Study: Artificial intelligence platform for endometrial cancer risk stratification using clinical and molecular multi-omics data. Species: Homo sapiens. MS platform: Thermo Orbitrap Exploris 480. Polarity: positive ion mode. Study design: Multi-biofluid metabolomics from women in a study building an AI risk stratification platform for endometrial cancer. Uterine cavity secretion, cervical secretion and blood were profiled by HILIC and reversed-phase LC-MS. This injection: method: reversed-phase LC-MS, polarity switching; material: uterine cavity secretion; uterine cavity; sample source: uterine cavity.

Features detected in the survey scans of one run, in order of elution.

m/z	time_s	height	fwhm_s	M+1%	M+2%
317.157	449	2.1e6	3	-	-
579.121	449	1.5e6	4	-	-
253.129	449	1.2e6	3	-	-
179.074	449	1.2e6	4	-	-
528.866	449	1.1e6	4	57	-
971.627	449	9.7e5	3	-	-
336.251	450	6.9e6	5	23	-
296.258	450	4.1e6	4	17	-
318.300	450	2.3e6	4	20	-
279.232	450	1.8e6	5	-	-
286.311	450	1.4e6	5	-	-
314.269	450	1.3e6	4	-	-
414.321	450	1.2e6	7	40	-
517.844	450	1.0e6	3	63	-
514.394	450	9.1e5	3	-	-
315.099	450	8.4e5	3	-	-
598.452	450	8.4e5	5	-	-
515.366	450	1.2e7	3	47	-
399.216	450	1.9e6	4	37	-
506.853	450	1.9e6	4	47	-
457.269	450	1.7e6	3	-	-
335.219	450	1.4e6	11	27	-
1012.700	450	1.2e6	3	50	-
493.353	452	1.4e7	4	50	-
294.243	452	4.4e6	5	18	-
484.840	452	3.3e6	3	46	-
316.225	452	3.1e6	5	20	-
968.672	452	2.2e6	4	56	18
495.831	452	1.0e6	3	77	-
470.369	452	8.6e5	3	-	-
221.117	453	3.3e6	3	17	-
356.352	453	1.9e6	5	29	-
277.216	453	1.9e6	10	15	-
161.096	453	1.1e6	4	-	-
924.646	453	4.8e6	4	47	11
318.240	453	4.6e6	7	21	-
278.248	453	3.9e6	7	18	-
462.827	453	3.7e6	4	59	-
334.235	453	2.7e6	9	23	-
261.222	453	1.9e6	7	19	-
307.227	453	1.2e6	5	-	-
473.818	453	1.2e6	3	69	-
402.358	453	1.2e6	4	22	-
294.206	453	1.2e6	3	-	-
929.600	453	1.0e6	3	59	-
420.310	453	9.3e5	5	-	-
347.219	453	8.8e5	5	-	-
466.400	454	1.6e6	4	66	-
86.097	454	1.2e7	15	-	-
880.620	454	9.6e6	3	44	16
440.814	454	5.7e6	3	46	-
885.575	454	1.5e6	3	51	-
451.805	454	1.2e6	4	42	-
242.284	454	9.4e5	5	-	-
332.316	455	3.9e6	5	16	-
740.827	455	1.4e6	3	-	-
223.064	455	1.1e6	3	-	-
427.314	456	1.3e7	3	53	-
841.549	456	3.1e6	3	40	-
263.201	456	3.0e6	3	-	-
323.159	456	2.9e6	3	19	-
455.254	456	2.7e6	4	27	-
119.086	456	2.1e6	4	-	-
397.201	456	2.1e6	4	24	-
291.196	456	1.3e6	3	-	-
429.791	456	1.2e6	3	-	-
419.182	456	9.9e5	3	-	-
446.326	456	8.5e5	3	-	-
548.871	456	8.4e5	3	-	-
279.123	456	7.9e5	5	-	-
418.800	457	7.8e6	3	48	-
283.105	457	3.0e6	5	-	-
725.818	457	1.6e6	3	90	-
413.196	457	1.6e6	4	-	-
538.115	457	1.1e6	3	-	-
537.864	457	1.0e6	3	64	-
305.087	457	9.3e5	6	-	-
405.301	457	9.3e6	3	44	-
98.984	457	8.8e6	5	-	-
711.142	457	1.9e6	4	109	-
440.337	457	1.2e6	5	39	-
527.109	457	1.0e6	3	-	-
86.097	458	1.3e7	3	-	-
396.787	458	7.3e6	3	45	-
797.522	458	4.0e6	4	48	-
696.467	458	3.8e6	3	87	-
88.064	458	1.0e6	3	-	-
442.314	458	9.6e5	3	-	-
407.778	458	9.6e5	4	46	-
813.496	458	8.8e5	3	-	-
775.540	458	8.7e5	3	-	-
681.791	458	4.3e6	5	127	-
383.288	458	8.8e5	3	-	-
667.116	459	6.3e6	4	115	-
753.496	459	6.1e6	3	45	13
235.169	459	4.1e6	3	15	-
83.172	459	1.7e6	4	-	-
731.514	459	1.5e6	4	35	-
769.471	459	1.2e6	3	-	-
374.774	459	9.7e5	5	-	-
1049.325	459	9.0e5	8	-	-
249.185	460	2.2e6	4	-	-
652.440	460	8.3e6	4	107	-
84.081	460	3.1e6	194	-	-
107.967	460	1.8e6	46	-	-
280.137	460	1.5e6	4	-	-
398.288	460	1.3e6	4	-	-
1049.075	460	1.1e6	8	-	-
969.644	460	7.9e5	4	162	-
637.765	461	1.2e7	4	101	-
709.470	461	9.0e6	4	40	-
422.326	461	2.4e6	7	-	-
78.280	461	2.3e6	4	-	-
687.489	461	2.3e6	4	36	-
947.630	461	1.8e6	4	121	-
725.445	461	1.6e6	3	40	-
639.415	461	1.2e6	4	130	-
1048.824	461	1.1e6	12	-	-
632.423	461	1.1e6	4	62	-
78.391	461	9.1e5	3	-	-
491.230	462	1.1e7	4	31	33
455.159	462	4.5e6	3	27	33
316.225	462	3.0e6	3	31	-
450.204	462	1.6e6	3	-	-
618.083	462	1.0e6	3	-	-
86.097	462	1.3e7	7	-	-
925.617	462	3.2e6	4	88	-
288.253	462	3.0e6	4	15	-
142.159	462	2.9e6	54	-	-
73.388	462	2.8e6	4	-	-
624.740	462	1.6e6	3	80	-
617.415	462	1.5e6	4	-	-
356.327	462	1.2e6	3	-	-
354.262	462	1.2e6	3	-	-
310.235	462	1.1e6	4	-	-
73.500	462	1.0e6	3	-	-
254.248	462	9.0e5	3	-	-
263.237	463	1.2e7	4	21	-
665.444	463	1.1e7	3	33	-
245.227	463	4.4e6	4	21	-
903.604	463	4.2e6	4	105	-
643.462	463	3.1e6	3	43	-
681.418	463	2.2e6	3	-	-
602.739	463	1.8e6	4	101	-
610.065	463	1.7e6	3	121	-
708.489	463	1.1e6	3	-	-
634.427	463	9.5e5	5	60	-
701.515	463	9.4e5	3	-	-
223.133	463	8.0e5	3	-	-
881.591	464	7.4e6	3	90	-
595.390	464	2.5e6	3	60	-
884.068	464	1.2e6	3	85	-
130.159	464	9.1e5	29	-	-
91.054	464	8.1e5	9	-	-
492.308	464	8.0e5	3	-	-
621.418	464	1.3e7	3	32	-
102.091	464	1.2e7	17	-	-
859.578	464	8.4e6	5	101	-
599.436	464	5.5e6	3	28	-
573.389	464	3.5e6	5	75	-
588.064	464	2.5e6	3	93	-
637.392	464	2.3e6	3	38	-
580.714	464	1.8e6	4	105	-
612.413	464	1.8e6	4	63	-
566.400	464	1.7e6	3	79	-
664.463	464	1.4e6	4	-	-
490.352	465	3.4e6	3	25	-
615.123	465	3.3e6	9	34	-
862.056	465	8.6e5	5	147	-
837.564	466	1.3e7	4	83	-
558.713	466	4.5e6	3	66	-
482.381	466	2.9e6	5	21	-
566.039	466	2.7e6	4	61	-
590.401	466	2.1e6	5	73	-
637.105	466	1.7e6	7	-	-
378.240	466	1.4e6	5	-	-
841.046	466	1.2e6	4	-	-
262.253	466	1.1e6	5	-	-
544.888	466	1.0e6	5	-	-
400.222	466	8.2e5	3	-	-
577.392	466	1.4e7	3	30	-
86.097	466	1.4e7	6	-	-
146.154	466	1.1e7	70	-	-
133.142	466	6.4e6	62	-	-
555.410	466	6.3e6	3	32	-
544.037	466	4.9e6	4	82	-
84.081	466	3.8e6	19	-	-
135.084	466	3.1e6	67	-	-
620.436	466	1.9e6	3	-	-
74.097	466	1.5e6	63	-	-
659.087	466	1.1e6	11	-	-
250.257	466	8.9e5	50	-	-
568.387	467	3.7e6	3	58	-
522.374	467	2.8e6	4	57	-
818.028	467	2.2e6	3	88	-
593.366	467	2.0e6	4	-	-
551.364	467	1.9e6	5	116	-
613.463	467	8.5e5	3	-	-
536.688	468	3.7e6	3	64	-
500.362	468	3.7e6	3	66	-
